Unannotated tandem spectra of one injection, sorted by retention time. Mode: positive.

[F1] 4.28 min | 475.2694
{415.081, 100}, {416.238, 86}, {457.287, 58}, {417.095, 51}, {303.183, 45}, {475.265, 37}, {430.480, 25}, {419.228, 21}, {359.171, 21}, {429.455, 18}, {399.018, 18}, {438.951, 15}, {357.236, 15}, {389.999, 14}, {195.005, 13}, {458.211, 12}, {353.251, 11}, {263.135, 11}, {390.873, 10}, {431.412, 9}, {341.030, 9}, {377.077, 9}

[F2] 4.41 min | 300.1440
{282.249, 100}, {283.165, 79}, {240.021, 17}, {241.113, 12}, {281.195, 11}, {254.251, 10}, {258.897, 9}, {258.189, 9}, {163.182, 6}, {242.279, 5}, {284.117, 5}, {257.033, 4}, {243.098, 4}, {205.173, 3}, {262.016, 3}, {125.167, 3}, {199.200, 3}, {161.002, 3}, {233.045, 3}, {244.126, 3}, {245.232, 2}, {201.240, 2}

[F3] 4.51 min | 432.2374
{415.209, 100}, {414.433, 23}, {320.903, 20}, {323.003, 19}, {396.286, 16}, {387.236, 9}, {415.851, 9}, {346.974, 5}, {413.371, 4}, {400.241, 4}, {405.969, 3}, {372.094, 3}, {319.053, 3}, {390.180, 3}, {350.037, 3}, {397.198, 2}, {388.152, 2}, {373.086, 2}, {388.977, 2}, {326.325, 2}

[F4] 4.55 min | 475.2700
{415.103, 100}, {416.072, 77}, {430.247, 69}, {457.345, 69}, {429.286, 58}, {416.935, 46}, {456.484, 35}, {458.279, 33}, {341.158, 27}, {431.136, 21}, {215.214, 19}, {439.331, 19}, {263.116, 19}, {306.883, 17}, {447.138, 17}, {343.205, 16}, {401.248, 15}, {448.885, 14}, {322.997, 14}, {131.001, 13}, {390.939, 13}, {440.265, 12}

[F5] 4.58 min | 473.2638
{455.382, 100}, {437.313, 60}, {415.341, 53}, {429.066, 43}, {414.677, 38}, {357.191, 19}, {427.452, 18}, {397.054, 18}, {440.354, 16}, {223.058, 15}, {332.769, 14}, {329.254, 14}, {279.011, 13}, {320.852, 12}, {373.308, 12}, {263.261, 12}, {207.260, 12}, {419.471, 12}, {454.355, 11}, {441.343, 11}, {445.519, 10}, {235.089, 10}

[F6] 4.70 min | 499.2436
{481.229, 100}, {377.398, 53}, {441.231, 51}, {439.272, 36}, {413.946, 25}, {371.170, 24}, {365.198, 23}, {415.014, 21}, {482.231, 20}, {463.098, 19}, {417.024, 19}, {480.492, 16}, {467.454, 16}, {452.271, 14}, {440.343, 14}, {454.971, 13}, {463.725, 11}, {473.862, 11}, {343.286, 10}, {419.119, 10}, {357.202, 10}, {401.310, 9}

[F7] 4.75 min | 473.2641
{455.214, 100}, {412.880, 42}, {415.157, 28}, {456.261, 25}, {329.230, 24}, {357.249, 17}, {437.390, 15}, {414.136, 11}, {330.284, 9}, {436.683, 9}, {388.020, 8}, {431.257, 8}, {306.973, 7}, {438.235, 7}, {429.014, 7}, {193.062, 7}, {343.044, 6}, {391.183, 5}, {375.112, 5}, {446.956, 5}, {354.965, 5}, {441.773, 5}

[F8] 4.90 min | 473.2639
{455.331, 100}, {414.762, 80}, {413.006, 59}, {415.423, 37}, {437.419, 26}, {456.127, 25}, {357.168, 22}, {428.759, 21}, {371.160, 18}, {464.969, 16}, {388.040, 16}, {399.078, 15}, {353.350, 14}, {464.268, 12}, {445.354, 11}, {440.709, 10}, {292.233, 10}, {329.040, 10}, {339.079, 9}, {335.343, 9}, {447.092, 8}, {355.200, 8}

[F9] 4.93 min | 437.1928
{419.302, 100}, {210.111, 78}, {420.351, 43}, {228.235, 31}, {402.380, 24}, {303.212, 17}, {227.174, 16}, {376.856, 13}, {379.019, 11}, {395.999, 9}, {355.180, 8}, {384.407, 7}, {378.001, 6}, {351.833, 5}, {321.261, 5}, {140.130, 4}, {211.066, 3}, {334.738, 3}, {325.037, 3}, {381.192, 3}, {367.269, 3}, {171.195, 3}

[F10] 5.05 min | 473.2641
{455.295, 100}, {415.176, 61}, {413.138, 35}, {428.934, 31}, {387.906, 23}, {454.340, 22}, {357.166, 20}, {437.339, 17}, {414.320, 12}, {427.399, 10}, {408.868, 8}, {389.028, 7}, {329.167, 7}, {445.244, 7}, {390.743, 7}, {416.177, 7}, {371.194, 6}, {399.257, 6}, {430.958, 6}, {377.015, 6}, {463.974, 6}, {441.216, 6}

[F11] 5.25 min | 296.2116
{279.116, 100}, {223.087, 55}, {222.118, 26}, {278.295, 16}, {221.212, 5}

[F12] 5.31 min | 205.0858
{205.089, 100}, {162.099, 83}, {163.102, 57}, {164.921, 33}, {176.115, 26}, {161.094, 25}, {178.960, 21}, {158.977, 17}, {98.002, 13}

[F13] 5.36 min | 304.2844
{122.049, 100}, {287.177, 41}, {286.267, 31}, {256.231, 17}, {74.058, 7}, {118.057, 5}

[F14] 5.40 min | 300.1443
{281.965, 100}, {283.159, 36}, {240.168, 29}, {272.300, 24}, {242.096, 19}, {253.992, 13}, {256.229, 11}, {258.259, 10}, {259.005, 10}, {270.044, 7}, {100.138, 7}, {277.774, 7}, {168.038, 6}, {199.105, 6}, {227.106, 6}, {247.157, 6}, {217.880, 5}, {236.181, 5}, {167.098, 5}, {152.015, 4}, {154.105, 4}, {194.065, 4}

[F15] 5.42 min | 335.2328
{317.174, 100}, {318.259, 25}, {175.039, 19}, {195.130, 16}, {209.083, 14}, {274.971, 13}, {250.059, 12}, {133.013, 11}, {123.101, 10}, {208.024, 8}, {308.820, 7}, {89.061, 6}, {299.308, 6}, {177.131, 6}, {139.090, 6}, {277.210, 6}, {289.694, 6}, {306.950, 6}, {229.290, 6}, {248.150, 5}, {263.080, 5}, {260.936, 5}

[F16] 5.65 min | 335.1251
{317.215, 100}, {195.150, 41}, {274.938, 37}, {299.251, 23}, {279.226, 19}, {250.053, 18}, {132.965, 18}, {215.185, 18}, {316.304, 15}, {318.183, 14}, {293.784, 13}, {277.071, 12}, {307.193, 11}, {177.166, 10}, {229.230, 8}, {244.890, 7}, {181.178, 6}, {191.142, 6}, {107.102, 5}, {237.125, 5}, {236.090, 5}, {218.047, 5}

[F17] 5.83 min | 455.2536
{437.325, 100}, {397.214, 78}, {395.203, 73}, {438.310, 37}, {419.075, 30}, {396.246, 20}, {371.214, 19}, {410.963, 19}, {409.271, 19}, {228.228, 15}, {414.177, 15}, {309.118, 11}, {436.372, 10}, {332.778, 10}, {321.100, 10}, {373.157, 10}, {337.049, 9}, {282.221, 8}, {297.290, 7}, {298.954, 7}, {199.032, 7}, {391.913, 6}

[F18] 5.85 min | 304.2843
{304.282, 100}, {256.273, 77}, {122.044, 29}, {286.243, 26}, {118.115, 3}, {260.322, 2}, {268.333, 2}

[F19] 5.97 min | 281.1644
{263.218, 100}, {245.173, 29}, {207.103, 25}, {135.014, 24}, {235.263, 18}, {206.094, 15}, {264.221, 14}, {219.176, 9}, {169.111, 9}, {205.165, 8}, {221.148, 8}, {149.102, 7}, {151.009, 7}, {246.256, 6}, {119.055, 5}, {171.166, 5}, {150.022, 4}, {237.287, 4}, {129.045, 4}, {147.082, 4}, {123.164, 4}, {165.193, 4}

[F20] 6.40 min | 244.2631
{244.265, 100}, {226.280, 64}, {62.036, 10}, {227.222, 3}

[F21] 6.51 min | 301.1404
{282.274, 100}, {255.268, 78}, {283.199, 60}, {240.230, 57}, {245.069, 36}, {173.167, 32}, {241.183, 27}, {269.294, 17}, {197.976, 17}, {272.252, 15}, {273.238, 15}, {195.166, 14}, {284.210, 13}, {257.203, 10}, {217.027, 8}, {265.147, 8}, {243.108, 7}, {242.220, 7}, {199.234, 6}, {219.006, 6}, {168.121, 6}, {189.008, 6}

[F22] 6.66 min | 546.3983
{184.073, 100}, {104.107, 37}, {185.077, 26}, {527.333, 11}, {186.077, 10}, {105.110, 9}, {528.335, 6}, {133.086, 3}, {125.000, 3}, {291.232, 3}

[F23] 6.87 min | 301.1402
{283.262, 100}, {255.197, 67}, {245.177, 60}, {240.276, 42}, {254.149, 37}, {282.273, 35}, {241.074, 21}, {173.134, 19}, {201.180, 18}, {244.265, 14}, {197.999, 13}, {159.192, 11}, {205.039, 11}, {141.182, 8}, {188.959, 8}, {194.979, 7}, {149.189, 7}, {135.116, 6}, {257.003, 6}, {87.125, 6}, {273.248, 6}, {270.709, 6}

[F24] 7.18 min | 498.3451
{184.017, 100}, {479.338, 84}, {480.317, 80}, {185.039, 34}, {186.036, 20}, {478.318, 3}

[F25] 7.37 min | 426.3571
{426.353, 100}, {367.266, 78}, {265.286, 23}, {283.184, 21}, {297.210, 18}, {269.161, 16}, {311.259, 15}, {247.273, 13}, {255.159, 12}, {241.107, 8}, {325.257, 6}, {157.041, 5}, {409.327, 5}, {227.135, 4}, {181.175, 3}, {167.139, 3}, {195.170, 3}, {367.927, 3}, {153.141, 2}, {177.171, 2}, {163.139, 2}, {149.126, 2}

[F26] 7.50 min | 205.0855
{120.833, 100}

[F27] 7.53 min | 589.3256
{531.256, 100}, {571.408, 40}, {518.366, 18}, {570.537, 9}, {553.453, 7}, {530.357, 6}, {397.396, 5}, {559.787, 5}, {572.393, 5}, {541.851, 4}, {507.094, 4}, {306.979, 4}, {479.297, 4}, {519.437, 4}, {487.252, 4}, {580.771, 4}, {411.311, 4}, {415.306, 4}, {543.939, 3}, {295.132, 3}, {552.818, 3}, {339.286, 2}

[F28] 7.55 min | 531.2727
{411.155, 100}, {307.052, 83}, {235.128, 77}, {397.175, 53}, {119.056, 50}, {133.015, 39}, {243.036, 36}, {513.358, 22}, {279.089, 16}, {237.079, 12}, {261.068, 12}, {390.270, 12}, {514.317, 9}, {389.275, 7}, {247.146, 7}, {199.069, 6}, {512.564, 5}, {217.080, 5}, {157.088, 5}, {151.036, 5}, {295.082, 4}, {187.094, 4}

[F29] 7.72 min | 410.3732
{335.295, 100}, {325.215, 74}, {228.912, 47}, {217.053, 45}

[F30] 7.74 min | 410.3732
{352.320, 100}, {392.348, 12}, {393.384, 7}, {391.465, 4}, {325.256, 4}

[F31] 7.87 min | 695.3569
{184.005, 100}, {639.375, 84}, {637.409, 37}, {677.553, 34}, {678.471, 31}, {635.348, 14}, {676.755, 14}, {185.015, 12}, {307.240, 12}, {610.240, 11}, {659.450, 10}, {657.363, 6}, {308.318, 6}, {597.222, 6}, {325.169, 6}, {592.316, 5}, {580.651, 5}, {636.459, 5}, {415.154, 4}, {665.645, 4}, {658.453, 4}, {605.478, 4}

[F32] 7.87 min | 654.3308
{184.073, 100}, {463.217, 18}, {581.242, 15}, {104.107, 7}, {550.670, 6}, {612.007, 6}, {371.986, 6}, {371.151, 6}, {128.953, 5}, {171.828, 5}, {412.656, 5}, {537.533, 5}, {627.434, 5}, {339.406, 5}, {202.946, 5}, {523.264, 5}, {209.990, 5}, {215.101, 5}

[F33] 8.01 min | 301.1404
{272.293, 100}, {282.314, 85}, {283.265, 57}, {273.299, 43}, {245.196, 30}, {240.246, 19}, {244.299, 15}, {255.267, 12}, {241.062, 11}, {242.778, 9}, {227.252, 9}, {258.112, 7}, {213.205, 5}, {268.316, 5}, {171.117, 5}, {271.169, 3}, {259.055, 3}, {284.347, 3}

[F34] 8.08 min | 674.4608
{601.252, 100}, {545.255, 74}, {657.448, 52}, {639.419, 28}, {656.770, 22}, {583.475, 14}, {615.380, 8}, {527.356, 7}, {602.039, 5}, {504.342, 5}, {614.331, 3}, {655.429, 3}, {672.405, 3}, {543.833, 3}, {489.174, 3}, {671.422, 3}, {589.344, 2}

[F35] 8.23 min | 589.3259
{571.431, 100}, {504.298, 64}, {531.303, 42}, {570.569, 28}, {530.350, 19}, {528.525, 14}, {553.370, 13}, {572.400, 12}, {485.181, 12}, {529.365, 11}, {514.434, 9}, {532.325, 8}, {311.249, 7}, {317.217, 6}, {449.272, 5}, {552.400, 5}, {507.147, 5}, {469.330, 5}, {335.311, 4}, {459.234, 4}, {545.396, 4}, {491.019, 4}

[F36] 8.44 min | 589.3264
{184.074, 100}, {119.086, 85}, {489.291, 57}, {471.280, 46}, {128.952, 45}, {164.921, 38}, {335.221, 32}, {309.201, 31}, {406.274, 21}, {163.093, 21}, {279.064, 21}, {157.157, 20}, {337.257, 20}, {432.008, 19}, {498.239, 19}, {396.945, 18}

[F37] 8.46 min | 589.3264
{571.380, 100}, {531.358, 63}, {530.467, 53}, {553.433, 38}, {529.233, 27}, {570.380, 20}, {504.134, 15}, {528.355, 14}, {489.478, 11}, {552.580, 11}, {469.429, 11}, {572.514, 10}, {544.602, 10}, {503.208, 9}, {309.258, 9}, {459.484, 8}, {291.125, 7}, {580.787, 7}, {337.173, 7}, {532.389, 7}, {317.318, 7}, {439.161, 7}

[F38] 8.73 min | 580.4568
{321.208, 100}, {571.222, 44}, {561.471, 24}, {562.472, 23}, {571.939, 15}, {301.197, 12}, {265.111, 7}, {324.155, 6}, {302.108, 5}, {377.395, 3}, {391.447, 3}, {544.528, 3}, {525.263, 3}, {543.482, 3}, {421.475, 3}, {398.335, 2}, {520.379, 2}, {524.371, 2}, {458.981, 2}, {322.225, 2}

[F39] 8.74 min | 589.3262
{489.290, 100}, {128.953, 71}, {164.919, 42}, {571.361, 40}, {104.042, 29}, {269.053, 29}, {434.443, 27}, {554.374, 27}, {261.997, 26}, {330.925, 25}, {95.085, 25}, {448.139, 25}, {97.048, 23}

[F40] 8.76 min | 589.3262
{571.452, 100}, {570.693, 48}, {529.079, 43}, {530.266, 29}, {531.273, 24}, {572.408, 22}, {553.417, 15}, {504.350, 15}, {489.402, 14}, {507.276, 11}, {532.190, 11}, {554.588, 10}, {311.377, 8}, {535.140, 8}, {533.250, 8}, {433.416, 8}, {469.431, 7}, {459.454, 7}, {543.702, 7}, {552.724, 7}, {505.380, 6}, {526.382, 6}

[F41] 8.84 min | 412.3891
{371.220, 100}, {295.197, 49}, {133.064, 42}, {299.906, 31}, {121.979, 30}, {381.895, 29}, {345.929, 28}, {120.998, 27}, {214.891, 27}, {214.264, 26}, {100.070, 26}, {184.167, 25}, {97.102, 25}, {121.963, 25}

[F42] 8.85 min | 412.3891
{371.181, 100}, {394.268, 38}, {301.137, 33}, {395.279, 22}, {353.150, 20}, {352.265, 17}, {269.236, 14}, {254.218, 12}, {327.045, 11}, {354.228, 10}, {393.284, 10}, {239.228, 7}, {271.248, 6}, {272.281, 6}, {171.061, 5}, {356.292, 5}, {376.404, 5}, {336.259, 4}, {133.126, 4}, {244.200, 3}, {252.905, 3}, {134.073, 3}

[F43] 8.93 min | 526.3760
{507.429, 100}, {184.222, 32}, {508.205, 29}, {185.126, 9}

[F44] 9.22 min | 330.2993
{270.295, 100}, {244.244, 32}, {87.088, 20}, {312.314, 7}, {186.141, 4}, {148.122, 4}

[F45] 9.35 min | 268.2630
{268.259, 100}, {100.084, 50}, {86.082, 26}, {182.219, 1}, {250.244, 1}

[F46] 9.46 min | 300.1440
{282.221, 100}, {240.029, 36}, {283.206, 15}, {258.115, 10}, {243.235, 9}, {264.134, 9}, {212.221, 7}, {253.997, 6}, {258.910, 6}, {271.785, 6}, {242.107, 6}, {199.059, 6}, {159.126, 5}, {125.147, 4}, {265.039, 4}, {268.253, 4}, {239.028, 3}, {168.105, 3}, {116.126, 3}, {72.088, 3}, {139.158, 3}, {211.129, 2}

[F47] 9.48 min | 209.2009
{149.020, 100}, {190.964, 82}, {167.008, 48}, {139.134, 14}, {182.212, 11}, {153.197, 2}

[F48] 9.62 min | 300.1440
{282.318, 100}, {272.267, 53}, {283.283, 31}, {240.071, 14}, {225.178, 13}, {281.328, 12}, {255.275, 11}, {270.186, 6}, {254.182, 6}, {178.182, 6}, {265.250, 5}, {214.205, 4}, {199.015, 4}, {212.021, 3}, {241.132, 3}, {272.922, 2}, {201.141, 2}

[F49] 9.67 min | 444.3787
{426.431, 100}, {324.382, 88}, {444.380, 84}, {185.202, 77}, {425.427, 59}, {427.203, 57}, {384.030, 53}, {416.380, 37}, {257.218, 31}, {304.373, 30}, {358.951, 29}, {362.917, 29}, {386.164, 24}, {399.217, 21}, {408.248, 21}, {230.118, 19}, {411.974, 15}, {262.281, 15}, {272.108, 15}, {212.255, 15}, {328.385, 15}, {309.153, 14}

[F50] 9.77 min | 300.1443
{282.254, 100}, {272.328, 34}, {283.267, 30}, {240.068, 16}, {258.205, 7}, {199.169, 7}, {255.294, 6}, {137.112, 6}, {121.013, 5}, {81.054, 4}, {95.088, 4}, {267.181, 4}, {111.139, 4}, {244.261, 4}, {268.274, 4}, {230.182, 4}, {105.994, 4}, {242.103, 3}, {281.194, 3}, {232.164, 3}, {129.977, 2}

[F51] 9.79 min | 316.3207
{298.241, 100}, {299.183, 78}, {106.082, 51}, {257.053, 31}, {270.259, 20}, {284.318, 18}, {258.119, 16}, {231.044, 15}, {256.008, 13}, {187.146, 13}, {288.243, 12}, {243.221, 10}, {300.098, 10}, {275.021, 9}, {212.851, 9}, {134.029, 8}, {287.252, 8}, {273.884, 8}, {193.056, 8}, {272.135, 8}, {221.263, 7}, {248.043, 6}

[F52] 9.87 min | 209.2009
{148.990, 100}, {191.004, 92}, {166.943, 53}, {182.144, 15}, {139.094, 12}, {153.187, 5}, {152.190, 3}

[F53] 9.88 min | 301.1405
{301.142, 100}, {245.078, 1}, {106.065, 1}

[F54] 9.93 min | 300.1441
{282.340, 100}, {268.275, 23}, {283.224, 18}, {240.108, 17}, {256.104, 9}, {264.293, 9}, {254.151, 8}, {241.029, 6}, {281.179, 6}, {258.111, 5}, {198.145, 5}, {159.037, 5}, {243.090, 4}, {175.185, 4}, {212.078, 4}, {171.188, 3}, {137.100, 3}, {142.124, 3}, {189.938, 2}, {215.027, 2}, {231.141, 2}

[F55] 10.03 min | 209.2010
{149.026, 100}, {191.044, 85}, {166.970, 51}, {139.076, 20}, {182.205, 16}, {190.212, 6}, {100.127, 5}, {135.088, 2}

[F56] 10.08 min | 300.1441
{282.236, 100}, {283.211, 45}, {257.973, 24}, {240.107, 22}, {281.233, 18}, {254.218, 16}, {168.130, 13}, {225.204, 12}, {232.210, 9}, {241.175, 9}, {239.285, 9}, {212.100, 9}, {199.247, 9}, {215.145, 8}, {260.090, 7}, {172.010, 7}, {258.906, 7}, {249.148, 7}, {264.305, 6}, {183.165, 6}, {149.128, 6}, {214.095, 5}

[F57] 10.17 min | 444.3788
{271.273, 100}, {324.355, 94}, {325.302, 76}, {425.791, 74}, {359.068, 52}, {388.360, 49}, {427.464, 44}, {385.982, 30}, {356.319, 29}, {383.989, 29}, {257.246, 28}, {385.154, 25}, {311.231, 24}, {342.226, 24}, {299.374, 24}, {285.220, 19}, {262.327, 18}, {329.179, 15}, {302.327, 15}, {341.018, 14}, {436.363, 12}, {363.295, 12}

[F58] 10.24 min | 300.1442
{282.266, 100}, {272.320, 52}, {283.203, 44}, {281.349, 36}, {240.080, 36}, {255.193, 23}, {271.341, 23}, {211.147, 13}, {263.212, 7}, {259.113, 7}, {117.132, 6}, {79.106, 5}, {241.042, 5}, {173.041, 5}, {257.244, 4}, {185.164, 4}, {136.956, 4}, {169.035, 4}, {199.084, 3}, {237.240, 3}, {236.028, 3}, {154.146, 3}

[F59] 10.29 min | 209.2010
{149.028, 100}, {191.010, 81}, {167.131, 48}, {139.138, 14}, {166.131, 3}, {153.198, 2}, {191.943, 2}

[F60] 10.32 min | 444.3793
{185.154, 100}

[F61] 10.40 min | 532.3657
{119.086, 100}, {513.427, 86}, {396.288, 75}, {514.433, 55}, {471.308, 49}, {319.266, 42}, {477.031, 34}, {460.430, 28}, {164.122, 27}, {137.070, 26}, {218.823, 26}, {223.099, 25}, {306.039, 25}, {97.962, 25}, {107.921, 24}, {344.783, 23}

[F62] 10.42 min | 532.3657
{514.385, 100}, {513.440, 89}, {495.507, 47}, {446.757, 38}, {396.241, 30}, {486.408, 25}, {472.212, 24}, {515.374, 23}, {496.475, 22}, {419.346, 21}, {473.750, 21}, {476.211, 17}, {415.427, 16}, {389.359, 15}, {523.716, 15}, {308.041, 14}, {447.674, 13}, {388.690, 12}, {323.192, 12}, {477.311, 11}, {375.415, 11}, {243.113, 11}

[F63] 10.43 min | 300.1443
{282.270, 100}, {272.310, 28}, {283.171, 25}, {239.994, 11}, {254.202, 6}, {255.217, 5}, {242.050, 5}, {116.089, 4}, {199.168, 4}, {257.951, 3}, {109.136, 3}, {177.198, 3}, {117.990, 2}, {240.812, 2}, {255.948, 2}, {215.194, 2}, {161.023, 2}

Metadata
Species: Homo sapiens
Extract: modified Folch chloroform/methanol
Method: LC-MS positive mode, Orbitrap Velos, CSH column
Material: plasma
Study: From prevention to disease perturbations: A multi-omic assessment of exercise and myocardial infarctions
